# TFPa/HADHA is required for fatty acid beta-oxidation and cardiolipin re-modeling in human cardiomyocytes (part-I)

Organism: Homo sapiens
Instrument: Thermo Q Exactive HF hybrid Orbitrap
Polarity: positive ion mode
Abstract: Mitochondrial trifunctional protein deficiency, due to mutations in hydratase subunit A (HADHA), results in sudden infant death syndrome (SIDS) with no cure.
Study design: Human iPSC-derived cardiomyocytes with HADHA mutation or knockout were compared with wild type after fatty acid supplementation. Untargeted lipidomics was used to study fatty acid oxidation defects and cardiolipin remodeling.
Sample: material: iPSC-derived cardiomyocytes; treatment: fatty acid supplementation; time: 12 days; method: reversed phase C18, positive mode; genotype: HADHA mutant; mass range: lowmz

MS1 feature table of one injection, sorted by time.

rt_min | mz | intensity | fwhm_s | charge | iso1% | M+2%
6.78 | 746.6659 | 1.2e6 | 5 | - | - | -
6.78 | 868.6789 | 1.1e6 | 7 | 1 | 56 | 23
6.78 | 595.5294 | 9.9e5 | 5 | 1 | 43 | -
6.78 | 165.6399 | 6.9e5 | 4 | - | - | -
6.78 | 837.6809 | 5.7e5 | 5 | 1 | 59 | -
6.78 | 718.6340 | 5.7e5 | 4 | 1 | 42 | -
6.78 | 165.6443 | 4.1e5 | 4 | - | - | -
6.78 | 153.1360 | 3.7e5 | 4 | - | - | -
6.78 | 361.2736 | 3.7e5 | 5 | - | - | -
6.78 | 166.8787 | 3.4e5 | 4 | - | - | -
6.78 | 642.5988 | 3.2e5 | 7 | - | - | -
6.78 | 165.8908 | 3.1e5 | 4 | - | - | -
6.78 | 750.5578 | 2.8e5 | 2 | - | - | -
6.78 | 620.5210 | 2.8e5 | 4 | - | - | -
6.78 | 287.2369 | 2.6e5 | 3 | - | - | -
6.78 | 153.1398 | 2.4e5 | 4 | - | - | -
6.78 | 140.0682 | 2.1e5 | 3 | - | - | -
6.79 | 796.5825 | 5.0e5 | 5 | 1 | 65 | -
6.79 | 704.6199 | 3.2e5 | 4 | 1 | 60 | -
6.80 | 163.1328 | 3.2e6 | 23 | - | - | -
6.80 | 747.6694 | 6.0e5 | 5 | - | - | -
6.80 | 214.9519 | 2.2e5 | 3 | - | - | -
6.80 | 639.6762 | 2.1e5 | 4 | - | - | -
6.81 | 774.6007 | 2.5e6 | 5 | 1 | 47 | 13
6.81 | 688.5873 | 2.2e6 | 4 | - | - | -
6.81 | 552.5714 | 2.0e6 | 4 | 1 | 39 | 5
6.81 | 693.5415 | 9.0e5 | 5 | 1 | 62 | 21
6.81 | 529.4612 | 2.4e5 | 3 | - | - | -
6.82 | 789.6843 | 1.3e6 | 5 | 1 | 52 | -
6.83 | 131.1623 | 2.5e6 | 7 | - | - | -
6.83 | 792.6696 | 7.8e5 | 4 | 1 | 40 | -
6.83 | 214.0739 | 4.2e5 | 11 | - | - | -
6.83 | 694.6350 | 2.9e5 | 4 | - | - | -
6.83 | 141.0004 | 3.2e6 | 56 | 1 | 7 | -
6.83 | 640.5836 | 2.2e6 | 9 | - | - | -
6.83 | 714.6030 | 5.1e5 | 5 | 1 | 52 | -
6.84 | 621.5446 | 4.9e5 | 5 | - | - | -
6.85 | 603.5344 | 1.7e6 | 5 | 1 | 43 | 13
6.85 | 214.1017 | 9.4e5 | 22 | - | - | -
6.85 | 135.0838 | 5.5e5 | 25 | - | - | -
6.85 | 784.6658 | 2.4e6 | 4 | 1 | 50 | 13
6.85 | 616.5638 | 1.5e6 | 5 | 1 | 59 | 14
6.85 | 666.6048 | 1.4e6 | 6 | 1 | 44 | -
6.85 | 800.6162 | 1.1e6 | 5 | 1 | 50 | 14
6.85 | 708.6504 | 6.8e5 | 5 | 1 | 48 | -
6.85 | 722.6661 | 5.8e5 | 4 | 1 | 58 | -
6.85 | 894.6946 | 4.4e5 | 4 | 1 | 53 | -
6.85 | 214.1053 | 4.1e5 | 31 | - | - | -
6.85 | 766.6559 | 3.3e5 | 4 | 1 | 57 | -
6.85 | 695.7023 | 2.1e5 | 4 | - | - | -
6.86 | 804.5878 | 3.1e6 | 5 | 1 | 51 | 11
6.86 | 576.5714 | 2.1e6 | 4 | 1 | 38 | -
6.86 | 827.7012 | 9.8e5 | 4 | 1 | 60 | 18
6.86 | 681.6869 | 7.1e5 | 4 | 1 | 38 | -
6.86 | 659.5014 | 6.6e5 | 7 | 1 | 46 | 9
6.86 | 808.6194 | 4.5e5 | 5 | - | - | -
6.86 | 602.5870 | 3.2e5 | 4 | 1 | 58 | -
6.87 | 214.0800 | 1.2e6 | 17 | - | - | -
6.87 | 826.5702 | 7.3e5 | 6 | - | - | -
6.87 | 371.2403 | 3.1e5 | 10 | - | - | -
6.87 | 279.1451 | 2.4e5 | 17 | - | - | -
6.88 | 580.5939 | 3.2e5 | 4 | - | - | -
6.89 | 823.6670 | 6.4e5 | 4 | 1 | 52 | 17
6.90 | 579.5904 | 1.8e6 | 4 | - | - | -
6.90 | 665.6917 | 7.4e5 | 4 | 1 | 59 | -
6.90 | 800.6529 | 6.4e5 | 5 | - | - | -
6.90 | 803.6912 | 4.9e5 | 4 | - | - | -
6.90 | 827.5734 | 4.3e5 | 6 | - | - | -
6.90 | 600.5692 | 3.9e5 | 5 | 1 | 53 | -
6.90 | 824.6179 | 2.8e5 | 4 | 1 | 65 | -
6.90 | 809.6228 | 2.7e5 | 4 | - | - | -
6.90 | 224.2008 | 2.5e5 | 35 | - | - | -
6.90 | 679.7080 | 2.3e5 | 3 | 1 | 24 | -
6.90 | 690.6507 | 4.0e5 | 5 | 1 | 43 | -
6.90 | 130.1647 | 2.2e5 | 22 | - | - | -
6.92 | 733.7186 | 6.7e5 | 5 | 1 | 57 | 10
6.93 | 628.6028 | 1.4e6 | 5 | 1 | 47 | 14
6.93 | 747.7329 | 2.8e5 | 5 | 1 | 72 | -
6.93 | 684.5688 | 2.3e5 | 3 | - | - | -
6.94 | 643.5813 | 4.4e5 | 5 | - | - | -
6.94 | 170.0964 | 2.8e5 | 26 | - | - | -
6.94 | 707.7018 | 2.4e5 | 4 | 1 | 43 | -
6.95 | 620.5976 | 1.4e6 | 5 | 1 | 43 | 12
6.95 | 602.5872 | 3.7e5 | 5 | 1 | 51 | -
6.97 | 642.5795 | 9.8e5 | 5 | - | - | -
6.97 | 785.6246 | 5.1e5 | 5 | 1 | 22 | -
7.00 | 802.6675 | 8.5e5 | 5 | 1 | 52 | 18
7.00 | 776.6528 | 8.1e5 | 5 | 1 | 35 | 14
7.00 | 225.2092 | 4.0e5 | 16 | - | - | -
7.00 | 435.3218 | 3.3e5 | 7 | - | - | -
7.01 | 413.2661 | 2.8e6 | 17 | 1 | 30 | -
7.01 | 436.3418 | 1.1e6 | 31 | 1 | 27 | -
7.01 | 317.1148 | 5.7e5 | 18 | - | - | -
7.01 | 808.6213 | 3.8e5 | 5 | 1 | 47 | -
7.01 | 579.2926 | 3.2e5 | 7 | - | - | -
7.01 | 537.3945 | 2.5e5 | 5 | 1 | 42 | -
7.01 | 279.1770 | 2.5e5 | 39 | - | - | -
7.02 | 693.5438 | 3.4e5 | 4 | 1 | 57 | -
7.02 | 688.5872 | 2.8e5 | 4 | 1 | 61 | -
7.03 | 130.1612 | 5.0e5 | 33 | - | - | -
7.03 | 1158.7846 | 3.4e5 | 5 | 1 | 64 | 18
7.03 | 1136.8021 | 3.2e5 | 5 | 1 | 73 | 31
7.03 | 605.5118 | 4.1e5 | 4 | 1 | 34 | -
7.04 | 213.2313 | 2.8e5 | 3 | - | - | -
7.04 | 214.9530 | 2.4e5 | 4 | - | - | -
7.05 | 131.1624 | 2.6e6 | 9 | - | - | -
7.06 | 150.0267 | 2.2e6 | 2 | - | - | -
7.06 | 828.6836 | 3.9e5 | 7 | 1 | 50 | 12
7.06 | 226.9513 | 3.3e5 | 17 | - | - | -
7.06 | 647.5806 | 2.8e5 | 4 | - | - | -
7.06 | 389.3051 | 2.4e5 | 5 | - | - | -
7.08 | 651.5325 | 7.9e5 | 5 | 1 | 45 | -
7.08 | 646.5772 | 6.4e5 | 5 | - | - | -
7.08 | 692.6197 | 5.2e5 | 5 | 1 | 41 | 11
7.08 | 135.0837 | 4.8e5 | 2 | - | - | -
7.08 | 211.1935 | 4.5e5 | 17 | - | - | -
7.08 | 216.9227 | 4.1e5 | 15 | - | - | -
7.08 | 522.4432 | 2.7e5 | 5 | - | - | -
7.09 | 878.6996 | 9.0e5 | 5 | 1 | 48 | 15
7.09 | 685.5170 | 4.0e5 | 5 | 1 | 52 | -
7.09 | 748.6810 | 2.5e5 | 5 | 1 | 53 | -
7.09 | 593.5980 | 2.3e5 | 2 | 1 | 22 | -
7.10 | 135.0837 | 4.6e5 | 3 | - | - | -
7.11 | 732.5905 | 4.2e5 | 5 | 1 | 40 | -
7.11 | 166.0975 | 3.3e5 | 84 | - | - | -
7.12 | 758.6058 | 2.1e6 | 5 | 1 | 49 | 11
7.12 | 689.6249 | 2.4e5 | 4 | - | - | -
7.12 | 780.5878 | 7.8e5 | 6 | 1 | 56 | -
7.13 | 802.5696 | 5.0e5 | 5 | 1 | 44 | -
7.14 | 214.1013 | 7.4e5 | 5 | - | - | -
7.14 | 666.6395 | 5.9e5 | 5 | 1 | 45 | -
7.14 | 688.6216 | 5.1e5 | 5 | - | - | -
7.15 | 691.6062 | 8.3e5 | 5 | - | - | -
7.15 | 695.5587 | 1.8e6 | 5 | 1 | 46 | 12
7.15 | 856.6192 | 2.4e5 | 4 | - | - | -
7.15 | 711.5322 | 2.1e5 | 4 | - | - | -
7.16 | 834.6372 | 6.5e5 | 4 | 1 | 57 | 20
7.16 | 634.6134 | 2.1e5 | 4 | 1 | 50 | -
7.17 | 854.6980 | 2.2e5 | 6 | - | - | -
7.18 | 653.5478 | 6.4e5 | 3 | 1 | 48 | -
7.18 | 648.5923 | 3.8e5 | 4 | 1 | 53 | -
7.18 | 631.5650 | 3.5e5 | 4 | 1 | 46 | -
7.18 | 852.6858 | 2.5e5 | 8 | 1 | 51 | -
7.18 | 841.7160 | 2.7e6 | 5 | 1 | 54 | -
7.18 | 863.6978 | 6.3e5 | 5 | 1 | 56 | -
7.19 | 135.0837 | 5.2e5 | 5 | - | - | -
7.21 | 844.6789 | 2.1e6 | 5 | 1 | 53 | 14
7.21 | 843.7219 | 4.8e5 | 5 | - | - | -
7.21 | 840.6909 | 4.7e5 | 4 | - | - | -
7.21 | 853.6537 | 4.4e5 | 4 | 1 | 44 | -
7.21 | 184.0733 | 2.5e5 | 4 | - | - | -
7.21 | 839.1871 | 2.5e5 | 5 | - | - | -
7.21 | 130.1648 | 2.3e5 | 7 | - | - | -
7.22 | 866.6605 | 6.1e5 | 4 | 2 | 60 | -
7.22 | 897.6403 | 3.5e5 | 6 | 1 | 51 | -
7.23 | 838.1835 | 1.1e6 | 4 | - | - | -
7.23 | 895.6397 | 6.7e5 | 6 | - | - | -
7.23 | 818.6628 | 6.3e5 | 4 | - | - | -
7.23 | 203.9212 | 5.7e5 | 5 | - | - | -
7.23 | 867.6643 | 5.0e5 | 4 | 1 | 31 | -
7.23 | 905.6700 | 4.2e5 | 5 | - | - | -
7.23 | 203.9274 | 3.6e5 | 5 | - | - | -
7.23 | 204.1720 | 3.0e5 | 5 | - | - | -
7.23 | 654.5675 | 2.7e5 | 4 | - | - | -
7.24 | 171.1491 | 7.7e5 | 278 | - | - | -
7.25 | 896.6431 | 5.0e5 | 5 | - | - | -
7.25 | 819.6657 | 3.9e5 | 4 | - | - | -
7.25 | 718.6362 | 3.8e5 | 4 | 1 | 48 | -
7.25 | 892.6772 | 2.6e5 | 3 | 1 | 54 | -
7.25 | 652.5359 | 2.5e5 | 5 | - | - | -
7.25 | 906.6734 | 2.4e5 | 5 | - | - | -
7.26 | 870.6945 | 1.3e6 | 4 | 1 | 52 | 18
7.26 | 784.6210 | 6.2e5 | 9 | 1 | 56 | -
7.26 | 646.5770 | 4.5e5 | 6 | 1 | 48 | -
7.26 | 711.5329 | 3.7e5 | 3 | 1 | 46 | -
7.26 | 717.6173 | 3.3e5 | 3 | - | - | -
7.26 | 806.6029 | 2.4e5 | 5 | - | - | -
7.26 | 750.5576 | 2.2e5 | 7 | - | - | -
7.27 | 131.1623 | 2.4e6 | 3 | - | - | -
7.27 | 361.2734 | 2.7e5 | 4 | - | - | -
7.27 | 760.6807 | 2.1e5 | 3 | 1 | 61 | -
7.27 | 651.5322 | 6.2e5 | 5 | - | - | -
7.27 | 130.1612 | 4.6e5 | 18 | - | - | -
7.28 | 135.0837 | 5.5e5 | 13 | - | - | -
7.28 | 338.2326 | 4.8e5 | 79 | - | - | -
7.28 | 685.5158 | 4.6e5 | 4 | 1 | 55 | -
7.28 | 716.6179 | 3.9e5 | 5 | - | - | -
7.28 | 748.6810 | 3.7e5 | 4 | - | - | -
7.28 | 464.3732 | 3.7e5 | 8 | - | - | -
7.28 | 721.5725 | 3.5e5 | 6 | 1 | 53 | -
7.28 | 734.6660 | 3.4e5 | 4 | 1 | 48 | -
7.28 | 648.6294 | 2.4e5 | 2 | - | - | -
7.30 | 225.2092 | 3.8e5 | 5 | - | - | -
7.30 | 130.1640 | 2.3e5 | 13 | - | - | -
7.31 | 216.9227 | 3.8e5 | 5 | - | - | -
7.32 | 211.1935 | 5.0e5 | 4 | - | - | -
7.32 | 577.5164 | 3.5e5 | 4 | 1 | 56 | -
7.32 | 303.1467 | 2.3e5 | 4 | - | - | -
7.33 | 131.1623 | 2.5e6 | 6 | - | - | -
7.34 | 603.5321 | 6.8e5 | 4 | 1 | 40 | -
